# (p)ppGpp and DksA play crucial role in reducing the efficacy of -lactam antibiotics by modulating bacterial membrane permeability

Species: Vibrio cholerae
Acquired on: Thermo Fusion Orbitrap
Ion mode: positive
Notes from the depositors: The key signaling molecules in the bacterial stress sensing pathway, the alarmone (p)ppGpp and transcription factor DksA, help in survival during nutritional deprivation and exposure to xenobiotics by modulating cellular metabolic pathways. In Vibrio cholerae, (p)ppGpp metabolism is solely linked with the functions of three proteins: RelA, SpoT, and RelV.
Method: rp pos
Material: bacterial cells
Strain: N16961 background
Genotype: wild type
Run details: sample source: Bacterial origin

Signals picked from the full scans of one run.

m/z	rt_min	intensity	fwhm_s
265.2526	3.44	9.7e3	434
143.9968	3.44	6.0e3	30
177.1274	3.44	6.0e3	21
226.1590	3.44	5.6e3	32
91.0543	3.44	5.4e3	62
272.2302	3.44	4.8e3	14
215.1390	3.47	2.8e4	7
177.9923	3.47	1.8e4	250
169.1587	3.47	1.7e4	300
248.9674	3.47	6.9e3	73
207.2108	3.47	5.7e3	11
329.0053	3.47	4.6e3	12
173.1173	3.50	1.9e4	502
463.1309	3.50	1.7e4	321
130.1308	3.50	6.2e3	30
208.1777	3.50	6.2e3	55
334.1609	3.53	1.7e4	7
346.1611	3.53	1.2e4	9
116.0165	3.53	6.5e3	9
218.1832	3.53	5.8e3	25
113.0190	3.53	5.1e3	16
237.1845	3.56	8.1e3	58
184.9856	3.56	6.4e3	18
290.0861	3.58	3.7e4	7
230.6294	3.58	2.3e4	7
190.0710	3.58	1.3e4	9
223.1604	3.58	6.3e3	21
256.1600	3.58	4.8e3	11
327.0082	3.58	4.4e3	23
680.1101	3.61	2.1e4	28
131.9505	3.61	1.0e4	266
203.0162	3.61	5.5e3	18
165.0244	3.61	4.6e3	11
193.1221	3.64	9.4e3	14
163.0390	3.64	8.9e3	73
278.1833	3.64	7.5e3	94
117.1023	3.64	6.3e3	35
150.0584	3.64	5.6e3	19
112.0758	3.64	5.5e3	16
225.1486	3.64	5.3e3	43
104.9635	3.67	3.3e4	406
183.1016	3.67	1.4e4	126
165.1274	3.67	7.9e3	145
201.1121	3.67	7.0e3	44
115.0503	3.67	5.4e3	25
141.0910	3.70	1.9e4	18
256.0791	3.70	1.5e4	32
276.1080	3.70	8.4e3	14
332.2796	3.70	7.2e3	25
191.1794	3.70	6.4e3	35
134.9587	3.70	6.1e3	19
150.1125	3.70	5.0e3	14
111.0442	3.73	1.8e4	156
314.0912	3.73	1.7e4	11
141.0547	3.73	6.4e3	115
181.0856	3.73	5.4e3	35
464.1431	3.76	1.5e4	422
241.9540	3.76	1.0e4	60
374.1028	3.76	7.5e3	19
110.0601	3.76	5.8e3	18
141.0910	3.79	2.3e4	28
140.0319	3.79	2.2e4	30
346.0548	3.79	1.4e4	28
118.0500	3.79	1.4e4	87
323.0987	3.79	1.2e4	16
225.1829	3.79	8.5e3	108
151.9746	3.79	6.8e3	28
299.1264	3.79	6.6e3	48
165.1638	3.79	6.3e3	7
242.2196	3.79	5.6e3	19
302.1721	3.79	5.4e3	7
171.1016	3.82	1.3e4	131
138.0550	3.82	6.2e3	62
255.1955	3.82	6.1e3	83
466.1128	3.82	5.5e3	9
334.1609	3.85	2.1e4	5
153.0543	3.85	8.4e3	18
392.2878	3.85	6.3e3	37
353.0405	3.88	4.3e4	7
138.0428	3.88	4.3e4	7
270.0853	3.88	4.0e4	7
171.0628	3.88	2.0e4	7
314.1459	3.88	1.9e4	7
131.0703	3.88	1.1e4	239
207.2107	3.88	5.2e3	25
265.2162	3.91	7.0e3	30
139.0381	3.91	6.3e3	16
526.6410	3.94	2.9e4	7
290.1711	3.94	1.7e4	12
180.1019	3.94	1.0e4	39
285.2425	3.94	7.6e3	39
527.1426	3.94	6.9e3	7
463.1458	3.97	2.1e4	415
198.0373	3.97	1.5e4	27
248.9673	3.97	6.7e3	18
378.0810	4.00	2.3e4	7
120.9808	4.00	1.8e4	9
174.1277	4.00	7.6e3	16
208.1777	4.00	6.8e3	18
193.1217	4.00	6.3e3	14
